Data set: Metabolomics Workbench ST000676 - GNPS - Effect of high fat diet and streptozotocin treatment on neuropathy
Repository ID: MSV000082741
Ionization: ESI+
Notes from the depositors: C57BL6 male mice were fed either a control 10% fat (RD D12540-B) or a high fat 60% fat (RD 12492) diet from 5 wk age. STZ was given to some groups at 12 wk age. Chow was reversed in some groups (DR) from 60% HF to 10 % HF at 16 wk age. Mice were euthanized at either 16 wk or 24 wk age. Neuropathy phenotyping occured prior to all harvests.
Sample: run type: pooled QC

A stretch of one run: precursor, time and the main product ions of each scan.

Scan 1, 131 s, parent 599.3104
"M/Z","Relative intensity (%)"
"69.0459","9"
"119.0854","13"
"133.0658","3"
"219.1752","4"
"263.1279","5"
"397.2006","6"
"411.1767","3"
"470.2263","2"
"531.2746","68"
"599.3098","100"

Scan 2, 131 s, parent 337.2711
"M/Z","Relative intensity (%)"
"59.0628","100"
"67.0559","3"
"81.0703","3"
"95.0882","6"
"263.2322","5"
"279.0928","9"
"296.1980","25"
"319.2009","2"
"320.2924","4"
"337.2735","76"

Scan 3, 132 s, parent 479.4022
"M/Z","Relative intensity (%)"
"59.0629","14"
"102.1292","3"
"223.0588","3"
"272.1359","3"
"377.2884","2"
"378.2069","2"
"419.2940","2"
"438.2086","3"
"462.2318","2"
"479.4070","100"

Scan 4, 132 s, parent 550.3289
"M/Z","Relative intensity (%)"
"119.0856","21"
"120.0888","13"
"133.0647","4"
"263.1278","4"
"264.1316","5"
"398.2057","5"
"399.2063","8"
"413.1895","4"
"532.2781","3"
"533.2811","100"

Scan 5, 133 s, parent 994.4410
"M/Z","Relative intensity (%)"
"377.0892","15"
"433.1502","26"
"489.2154","100"
"506.2431","39"
"546.3550","4"
"865.3021","11"
"921.3371","5"
"921.3654","7"
"977.4310","5"
"994.4518","71"

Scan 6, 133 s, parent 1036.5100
"M/Z","Relative intensity (%)"
"119.0851","3"
"307.1162","2"
"397.2000","6"
"411.1780","3"
"531.2730","100"
"547.2719","3"
"548.2980","51"
"1036.5095","53"

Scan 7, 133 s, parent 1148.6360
"M/Z","Relative intensity (%)"
"104.1032","12"
"546.3538","21"
"618.3834","100"
"892.5239","9"
"892.5829","11"
"1087.5415","10"
"1088.5714","7"
"1088.6995","10"
"1118.6064","7"
"1148.6511","86"

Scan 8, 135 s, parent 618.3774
"M/Z","Relative intensity (%)"
"88.1134","23"
"119.0857","1"
"531.2776","1"
"558.4480","1"
"559.1677","1"
"616.4001","1"
"618.3784","100"

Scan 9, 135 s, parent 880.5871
"M/Z","Relative intensity (%)"
"350.3282","11"
"397.2021","5"
"531.2739","100"
"546.3554","22"
"547.3569","7"
"548.3010","55"
"548.3567","6"
"624.3433","7"
"820.5659","49"
"880.5953","43"

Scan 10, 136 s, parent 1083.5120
"M/Z","Relative intensity (%)"
"546.3507","10"
"553.2561","100"
"1004.5756","2"
"1083.5210","48"

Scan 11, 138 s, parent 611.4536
"M/Z","Relative intensity (%)"
"184.0728","12"
"295.1938","55"
"313.2018","3"
"355.2154","7"
"506.3586","5"
"524.3712","100"
"551.4365","48"
"611.4556","26"

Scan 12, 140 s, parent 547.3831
"M/Z","Relative intensity (%)"
"104.1082","10"
"105.1111","3"
"146.9819","6"
"341.3061","2"
"342.3093","9"
"444.2581","2"
"487.2802","20"
"488.2832","100"
"545.6158","3"

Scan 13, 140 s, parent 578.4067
"M/Z","Relative intensity (%)"
"104.1059","4"
"184.0753","20"
"429.2482","3"
"504.3389","9"
"504.3608","7"
"520.3384","16"
"522.3502","100"
"561.8226","4"
"561.8463","4"
"562.3272","10"

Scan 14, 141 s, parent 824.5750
"M/Z","Relative intensity (%)"
"104.1084","1"
"465.2338","14"
"487.2797","11"
"546.3507","58"
"568.3325","6"
"824.5726","100"

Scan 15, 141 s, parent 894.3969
"M/Z","Relative intensity (%)"
"524.3701","8"
"546.3491","31"
"547.3600","13"
"562.3267","11"
"594.1585","13"
"616.1780","43"
"638.1547","61"
"656.1633","8"
"805.5436","7"
"894.3991","100"

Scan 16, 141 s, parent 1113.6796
"M/Z","Relative intensity (%)"
"524.3710","100"
"525.3738","80"
"546.3519","12"
"547.3576","6"
"582.4220","41"
"583.4262","35"
"1055.6581","2"
"1069.7509","3"
"1070.7262","3"

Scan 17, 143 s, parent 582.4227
"M/Z","Relative intensity (%)"
"104.1085","3"
"184.0735","11"
"506.3602","9"
"524.3702","100"
"582.4246","14"

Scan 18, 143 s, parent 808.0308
"M/Z","Relative intensity (%)"
"487.2797","20"
"546.3534","100"
"547.3547","13"
"808.0342","27"

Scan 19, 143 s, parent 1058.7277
"M/Z","Relative intensity (%)"
"524.3690","23"
"525.3794","2"
"546.3495","12"
"1047.7356","100"
"1048.7378","18"
"1058.7202","94"

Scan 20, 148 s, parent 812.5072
"M/Z","Relative intensity (%)"
"104.1069","3"
"184.0718","3"
"506.3608","2"
"507.3835","2"
"524.3675","15"
"525.3677","2"
"530.3752","6"
"546.3543","7"
"547.3506","2"
"812.5144","100"

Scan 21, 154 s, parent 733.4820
"M/Z","Relative intensity (%)"
"97.0766","7"
"184.0632","2"
"489.3401","3"
"490.3587","7"
"546.3685","2"
"550.4310","2"
"614.3426","6"
"674.3895","6"
"674.4276","4"
"733.4799","100"

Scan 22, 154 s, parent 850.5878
"M/Z","Relative intensity (%)"
"465.2263","8"
"487.2843","5"
"546.3542","28"
"572.3671","5"
"637.3021","6"
"659.2677","11"
"659.2952","25"
"659.3217","7"
"790.4898","6"
"850.5753","100"

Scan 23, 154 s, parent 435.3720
"M/Z","Relative intensity (%)"
"89.0625","26"
"133.0892","31"
"135.0803","24"
"184.0737","11"
"222.9054","18"
"227.1873","16"
"239.1540","100"
"349.2332","22"
"375.2462","10"
"394.1353","37"

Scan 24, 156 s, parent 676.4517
"M/Z","Relative intensity (%)"
"184.0724","13"
"557.1613","3"
"616.1765","100"
"676.4537","72"

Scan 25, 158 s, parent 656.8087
"M/Z","Relative intensity (%)"
"581.2421","35"
"582.2455","11"
"583.2496","41"
"584.2490","18"
"637.3060","94"
"638.3091","10"
"639.3130","100"
"640.3142","55"
"654.3370","15"
"656.8090","37"

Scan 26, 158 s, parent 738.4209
"M/Z","Relative intensity (%)"
"101.1078","1"
"102.0914","4"
"102.1285","19"
"525.1817","2"
"581.2403","13"
"637.3030","36"
"659.2863","1"
"738.4144","100"

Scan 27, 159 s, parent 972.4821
"M/Z","Relative intensity (%)"
"581.2427","15"
"582.2438","3"
"637.3038","100"
"638.3093","22"
"654.3304","46"
"655.3322","7"
"972.4806","32"

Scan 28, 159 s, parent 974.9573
"M/Z","Relative intensity (%)"
"581.2379","13"
"637.3051","100"
"638.3077","19"
"639.3079","5"
"654.3294","24"
"655.3348","4"
"659.2856","72"
"660.2804","13"
"966.4470","5"
"974.9565","81"

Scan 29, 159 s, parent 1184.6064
"M/Z","Relative intensity (%)"
"119.0854","2"
"307.1174","2"
"397.2009","6"
"411.1778","3"
"531.2734","100"
"548.2998","16"
"637.3025","5"
"654.3350","2"
"1184.5989","45"

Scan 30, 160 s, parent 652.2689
"M/Z","Relative intensity (%)"
"184.0729","34"
"579.2430","7"
"635.2919","100"
"637.3110","2"
"643.3295","3"
"644.3119","4"
"645.3166","3"
"645.3309","3"
